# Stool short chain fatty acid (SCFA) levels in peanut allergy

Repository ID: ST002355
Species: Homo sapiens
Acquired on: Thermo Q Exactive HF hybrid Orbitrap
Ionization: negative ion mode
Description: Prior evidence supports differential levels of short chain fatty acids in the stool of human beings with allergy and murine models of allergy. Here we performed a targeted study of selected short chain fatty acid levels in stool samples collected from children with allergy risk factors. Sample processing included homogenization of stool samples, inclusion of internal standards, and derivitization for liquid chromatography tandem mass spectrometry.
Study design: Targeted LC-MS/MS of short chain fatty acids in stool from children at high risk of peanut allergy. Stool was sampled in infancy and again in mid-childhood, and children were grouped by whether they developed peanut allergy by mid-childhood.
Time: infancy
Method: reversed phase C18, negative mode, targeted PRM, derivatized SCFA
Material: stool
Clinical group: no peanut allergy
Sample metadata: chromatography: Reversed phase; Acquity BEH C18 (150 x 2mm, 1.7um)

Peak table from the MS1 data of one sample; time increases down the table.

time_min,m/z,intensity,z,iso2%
5.34,380.0353,1.2e4,-,-
5.34,218.8670,6.0e3,-,-
5.34,343.8540,5.8e3,-,-
5.34,153.0160,6.8e3,-,-
5.34,164.8354,6.7e3,-,-
5.34,191.9311,7.5e3,-,-
5.34,383.9783,6.2e3,-,-
5.35,191.0192,8.9e3,-,-
5.35,359.8530,6.6e3,-,-
5.36,353.8568,7.7e3,-,-
5.36,308.9165,7.1e3,-,-
5.36,256.8221,5.9e3,-,-
5.36,264.9095,5.7e3,-,-
5.36,372.9036,5.7e3,-,-
5.36,392.8469,5.6e3,-,-
5.36,268.1133,1.0e4,-,-
5.37,207.9843,1.2e4,-,-
5.37,214.0484,8.0e3,-,-
5.37,265.0945,1.1e4,-,-
5.37,252.9952,6.2e3,-,-
5.38,323.9009,6.0e3,-,-
5.38,363.8698,8.5e3,-,-
5.38,235.9905,3.1e4,-,-
5.38,291.0076,9.1e3,-,-
5.38,174.9967,8.5e3,-,-
5.38,353.8567,7.4e3,-,-
5.38,429.8601,7.0e3,-,-
5.38,351.9011,6.3e3,-,-
5.38,154.0137,6.1e3,-,-
5.38,257.8568,5.8e3,-,-
5.39,193.8151,6.9e3,-,-
5.39,368.8901,5.8e3,-,-
5.40,187.0065,2.1e4,-,-
5.41,243.9469,9.8e3,-,-
5.41,204.9927,8.2e3,-,-
5.41,489.1722,7.7e3,-,-
5.41,150.9336,7.0e3,-,-
5.41,249.9639,6.3e3,-,-
5.42,203.0133,6.5e3,-,-
5.42,159.8860,6.1e3,-,-
5.42,182.9880,5.9e3,-,-
5.43,290.8540,7.0e3,-,-
5.43,154.8977,6.5e3,-,-
5.43,235.8611,2.9e4,-,-
5.43,236.0024,1.3e4,-,-
5.43,348.8596,6.4e3,-,-
5.44,271.0214,6.7e3,-,-
5.44,174.8283,6.5e3,-,-
5.44,372.9034,5.8e3,-,-
5.45,235.8488,1.2e4,-,-
5.45,308.9165,7.0e3,-,-
5.45,191.0192,7.4e3,-,-
5.45,346.8021,6.0e3,-,-
5.45,207.0083,7.6e3,-,-
5.45,159.9383,6.8e3,-,-
5.45,228.9938,5.8e3,-,-
5.45,323.1364,5.7e3,-,-
5.46,341.9060,6.5e3,-,-
5.46,227.9014,6.2e3,-,-
5.46,331.0226,7.9e3,-,-
5.46,287.0637,7.5e3,-,-
5.46,199.0020,5.7e3,-,-
5.47,191.9311,6.9e3,-,-
5.47,351.9011,6.1e3,-,-
5.47,235.9902,2.9e4,-,-
5.47,394.1372,2.1e4,-,-
5.47,207.9839,1.1e4,-,-
5.47,282.1098,8.2e3,-,-
5.47,301.0061,7.1e3,-,-
5.48,180.9229,1.1e4,-,-
5.48,260.0446,9.3e3,-,-
5.48,292.0555,7.0e3,-,-
5.48,257.0255,5.7e3,-,-
5.48,207.0118,1.0e4,-,-
5.48,202.9970,8.3e3,-,-
5.48,174.9966,8.3e3,-,-
5.49,378.1060,1.8e4,-,-
5.49,236.0037,8.1e3,-,-
5.49,161.0023,6.1e3,-,-
5.49,218.8663,5.7e3,-,-
5.49,369.9060,7.9e3,-,-
5.49,228.9028,6.6e3,-,-
5.49,298.9404,6.2e3,-,-
5.49,172.8314,5.6e3,-,-
5.50,173.0813,2.0e4,-,-
5.50,236.0311,1.4e4,-,-
5.50,320.9040,7.8e3,-,-
5.50,181.0089,7.2e3,-,-
5.50,171.0193,6.4e3,-,-
5.50,319.8878,6.0e3,-,-
5.50,200.9976,1.0e4,-,-
5.50,180.0835,8.2e3,-,-
5.51,164.0458,6.3e3,-,-
5.51,185.0814,6.2e3,-,-
5.51,288.9368,6.1e3,-,-
5.51,150.9336,5.9e3,-,-
5.51,278.9302,2.0e4,-,-
5.51,196.9466,1.2e4,-,-
5.51,304.9067,9.8e3,-,-
5.51,359.8716,8.0e3,-,-
5.51,291.0077,6.5e3,-,-
5.51,257.8568,6.4e3,-,-
5.52,240.9286,1.2e4,-,-
5.52,353.8570,7.4e3,-,-
5.52,315.8336,7.2e3,-,-
5.52,248.8999,6.0e3,-,-
5.52,291.8749,5.6e3,-,-
5.52,327.8596,6.1e3,-,-
5.52,264.8893,6.0e3,-,-
5.52,307.9166,5.9e3,-,-
5.53,249.9639,6.4e3,-,-
5.53,264.9095,6.0e3,-,-
5.53,172.9573,6.8e3,-,-
5.53,154.0137,5.9e3,-,-
5.53,165.0550,5.7e3,-,-
5.53,218.0150,1.6e4,-,-
5.53,181.0379,1.4e4,-,-
5.53,392.1218,1.4e4,-,-
5.53,248.0288,1.1e4,-,-
5.53,212.9978,6.0e3,-,-
5.53,191.9306,5.9e3,-,-
5.54,306.9036,7.1e3,-,-
5.54,345.8645,6.6e3,-,-
5.54,187.8938,6.3e3,-,-
5.54,425.9890,6.2e3,-,-
5.54,182.9767,5.9e3,-,-
5.54,187.0383,8.0e3,-,-
5.54,353.8567,7.6e3,-,-
5.54,359.8530,5.7e3,-,-
5.55,394.0508,3.0e4,-,-
5.55,276.9323,2.9e4,-,-
5.55,198.9223,9.7e3,-,-
5.55,249.0193,9.1e3,-,-
5.55,470.9859,6.0e3,-,-
5.55,169.0499,5.9e3,-,-
5.56,213.8873,6.6e3,-,-
5.56,253.0106,6.3e3,-,-
5.56,186.9819,6.1e3,-,-
5.56,240.9029,6.3e3,-,-
5.57,320.0503,1.3e4,-,-
5.57,217.0127,7.2e3,-,-
5.57,229.9010,5.8e3,-,-
5.57,207.9839,1.1e4,-,-
5.57,233.8561,7.2e3,-,-
5.58,235.9902,2.8e4,-,-
5.58,242.8746,5.8e3,-,-
5.59,228.9938,6.6e3,-,-
5.59,264.8894,6.3e3,-,-
5.59,254.8922,6.9e3,-,-
5.59,171.0193,6.3e3,-,-
5.59,291.8748,5.9e3,-,-
5.60,174.9966,8.0e3,-,-
5.60,172.8314,6.3e3,-,-
5.60,191.0192,7.9e3,-,-
5.60,276.9918,5.8e3,-,-
5.60,329.1371,7.4e3,-,-
5.60,267.8871,6.3e3,-,-
5.60,179.0344,6.0e3,-,-
5.61,326.9039,7.9e3,-,-
5.61,182.8961,6.4e3,-,-
5.61,236.0035,9.5e3,-,-
5.61,353.8567,8.0e3,-,-
5.61,240.9028,5.8e3,-,-
5.62,315.8336,5.9e3,-,-
5.62,360.0954,1.3e4,-,-
5.63,414.1037,9.0e3,-,-
5.63,175.8866,6.7e3,-,-
5.63,286.9963,6.6e3,-,-
5.63,262.8924,5.7e3,-,-
5.63,235.8610,2.8e4,-,-
5.63,242.9897,6.0e3,-,-
5.64,406.1009,1.6e4,-,-
5.64,265.9509,8.3e3,-,-
5.64,382.0930,6.2e3,-,-
5.64,489.1746,8.4e3,-,-
5.64,318.8751,6.0e3,-,-
5.65,180.9229,1.2e4,-,-
5.65,209.9291,5.8e3,-,-
5.65,313.0320,6.2e3,-,-
5.66,302.9912,8.0e3,-,-
5.66,362.9413,6.0e3,-,-
5.66,237.8975,6.0e3,-,-
5.66,363.8698,5.7e3,-,-
5.66,168.9803,5.6e3,-,-
5.66,257.0255,6.7e3,-,-
5.66,351.9011,5.8e3,-,-
5.66,327.8596,5.7e3,-,-
5.67,174.9972,7.9e3,-,-
5.67,227.9981,6.1e3,-,-
5.67,150.9336,6.0e3,-,-
5.67,174.8284,5.7e3,-,-
5.68,236.7589,1.5e4,-,-
5.68,235.8512,8.2e3,-,-
5.68,222.8990,8.0e3,-,-
5.68,369.8614,6.5e3,-,-
5.68,220.9877,5.9e3,-,-
5.68,171.9463,5.8e3,-,-
5.68,250.9950,9.2e3,-,-
5.68,397.8264,6.6e3,-,-
5.68,287.0887,6.2e3,-,-
